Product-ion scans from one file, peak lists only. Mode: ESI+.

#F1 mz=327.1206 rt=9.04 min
71.048 29
78.046 16
79.052 20
84.044 11
84.081 28
86.034 79
97.024 24
98.034 20
105.070 20
115.053 13
119.070 12
119.088 18
122.067 13
129.055 16
137.062 20
144.084 47
155.056 26
156.867 12
159.087 22
165.950 27
172.864 20
173.071 100
179.109 13
181.095 11
183.075 11
187.087 57
201.864 23
207.973 40
214.097 42
215.086 20
235.065 13
242.144 18
250.183 26
253.092 33
281.085 14
282.100 14

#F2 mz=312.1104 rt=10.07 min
57.032 20
70.065 37
72.938 36
73.065 34
81.071 44
84.083 41
84.959 46
98.094 43
100.115 20
101.060 22
103.042 22
105.070 36
112.048 26
112.969 33
125.023 35
125.922 23
125.963 27
128.059 27
129.068 31
130.157 34
139.977 27
141.011 46
143.058 38
153.994 23
155.973 100
169.112 25
172.082 46
188.090 19
208.946 33
210.933 25
216.077 22
224.974 34
225.086 19
232.988 24
266.099 20
294.100 43

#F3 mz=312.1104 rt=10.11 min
73.075 13
99.063 10
143.008 4
157.047 7
157.893 5
176.090 8
180.982 3
183.096 4
186.898 5
188.068 4
201.997 7
224.133 4
227.077 5
229.042 9
229.970 13
230.055 8
230.890 21
232.871 5
233.980 5
236.076 5
240.100 3
244.157 11
253.982 5
254.892 7
268.035 5
271.916 3
272.125 5
273.879 5
277.110 8
277.253 5
284.163 4
287.141 3
294.103 3
295.172 6
297.135 5
312.110 100

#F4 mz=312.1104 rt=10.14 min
67.054 12
82.066 8
91.054 8
100.073 12
103.055 13
111.062 11
111.982 12
112.071 10
115.956 9
118.065 9
137.049 10
139.075 9
145.985 8
156.888 9
164.053 8
165.064 8
166.121 14
172.077 10
199.020 11
199.085 9
200.085 8
208.983 12
213.058 9
220.087 10
225.088 10
227.098 10
231.980 10
232.975 8
249.075 19
251.091 8
257.129 9
266.098 28
294.097 100
294.133 11
295.102 11
312.109 14

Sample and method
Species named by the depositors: Escherichia coli Nissle 1917
Acquired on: Agilent iFunnel 6550 QTOF
Preparation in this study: High-resolution tandem MS on an Agilent iFunnel 6550 QTOF.
Data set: MS/MS spectra of colipterins produced by E. coli
Tags: E. coli, Colipterin, Pteridine, Drug stress
